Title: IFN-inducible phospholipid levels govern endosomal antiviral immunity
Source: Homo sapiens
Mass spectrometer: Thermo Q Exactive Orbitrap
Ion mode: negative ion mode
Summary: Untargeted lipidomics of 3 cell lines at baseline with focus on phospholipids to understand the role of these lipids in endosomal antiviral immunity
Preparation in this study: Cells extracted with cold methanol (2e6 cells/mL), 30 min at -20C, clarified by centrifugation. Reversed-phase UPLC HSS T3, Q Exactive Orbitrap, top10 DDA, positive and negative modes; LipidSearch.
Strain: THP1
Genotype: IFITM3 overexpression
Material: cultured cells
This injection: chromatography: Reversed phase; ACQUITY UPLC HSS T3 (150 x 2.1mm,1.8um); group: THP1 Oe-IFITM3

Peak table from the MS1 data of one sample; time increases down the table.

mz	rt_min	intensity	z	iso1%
155.071	1.98	9.7e3	-	-
257.152	1.98	8.6e3	-	-
247.121	1.98	5.7e3	-	-
255.248	1.98	5.5e3	-	-
172.142	1.98	4.9e3	-	-
186.114	1.98	4.5e3	-	-
329.235	1.98	4.1e3	-	-
282.147	1.98	4.1e3	-	-
343.214	1.99	1.1e4	-	-
221.105	2.01	6.0e3	-	-
209.850	2.01	1.3e4	-	-
246.948	2.01	8.9e3	-	-
214.852	2.01	8.6e3	-	-
201.062	2.01	5.8e3	-	-
237.973	2.01	5.4e3	-	-
195.103	2.01	4.4e3	-	-
231.091	2.02	4.8e3	-	-
1281.000	2.02	4.5e3	-	-
236.141	2.03	1.4e4	-	-
160.051	2.03	6.5e3	-	-
164.046	2.03	5.7e3	-	-
181.857	2.03	5.5e3	-	-
232.110	2.03	5.0e3	-	-
216.115	2.03	4.4e3	-	-
205.099	2.03	4.1e3	-	-
176.981	2.04	5.1e3	-	-
237.150	2.04	4.4e3	-	-
211.098	2.04	4.2e3	-	-
222.962	2.05	6.0e3	-	-
243.197	2.05	4.6e3	-	-
229.110	2.06	1.0e4	-	-
427.027	2.06	5.5e3	-	-
376.918	2.06	4.6e3	-	-
198.078	2.06	4.3e3	-	-
264.137	2.06	4.1e3	-	-
189.007	2.07	2.5e4	-	-
202.099	2.07	1.0e4	-	-
193.110	2.07	8.3e3	-	-
225.125	2.07	7.4e3	-	-
219.126	2.07	7.3e3	-	-
244.121	2.07	5.2e3	-	-
240.944	2.07	4.5e3	-	-
172.063	2.07	4.2e3	-	-
196.109	2.08	8.1e3	-	-
188.866	2.08	6.2e3	-	-
169.087	2.09	1.6e4	-	-
294.915	2.09	5.5e3	-	-
336.880	2.09	4.7e3	-	-
168.920	2.09	4.2e3	-	-
271.942	2.09	4.1e3	-	-
187.134	2.09	1.8e4	-	-
209.130	2.09	1.1e4	-	-
269.014	2.09	9.7e3	-	-
231.126	2.09	8.3e3	-	-
239.141	2.09	5.4e3	-	-
258.928	2.09	4.1e3	-	-
153.103	2.10	3.2e4	-	-
165.103	2.10	7.2e3	-	-
156.056	2.10	4.4e3	-	-
219.008	2.11	6.9e3	-	-
163.840	2.11	6.1e3	-	-
293.250	2.11	4.5e3	-	-
174.861	2.12	2.5e4	-	-
202.029	2.12	1.3e4	-	-
202.904	2.12	8.6e3	-	-
238.157	2.12	5.8e3	-	-
237.187	2.12	4.4e3	-	-
369.161	2.13	4.5e3	-	-
183.067	2.13	4.4e3	-	-
255.247	2.14	5.6e3	-	-
153.092	2.14	5.5e3	-	-
177.078	2.15	7.8e3	-	-
155.046	2.15	5.1e3	-	-
151.070	2.15	4.9e3	-	-
224.966	2.15	4.5e3	-	-
159.015	2.17	1.3e4	-	-
275.153	2.17	5.9e3	-	-
185.093	2.18	5.3e3	-	-
215.166	2.20	1.1e4	-	-
391.023	2.20	6.7e3	-	-
177.103	2.20	5.8e3	-	-
236.919	2.20	5.4e3	-	-
202.026	2.20	5.4e4	-	-
153.103	2.20	3.3e4	-	-
212.104	2.20	9.8e3	-	-
173.082	2.20	8.4e3	-	-
243.197	2.20	5.9e3	-	-
222.089	2.20	5.3e3	-	-
177.067	2.20	5.2e3	-	-
243.136	2.20	4.7e3	-	-
168.066	2.20	4.6e3	-	-
175.087	2.20	4.3e3	-	-
158.072	2.20	4.2e3	-	-
166.098	2.22	1.5e4	-	-
163.062	2.22	8.4e3	-	-
205.099	2.22	4.8e3	-	-
224.105	2.22	4.8e3	-	-
251.116	2.22	4.7e3	-	-
281.897	2.22	4.6e3	-	-
198.078	2.22	4.2e3	-	-
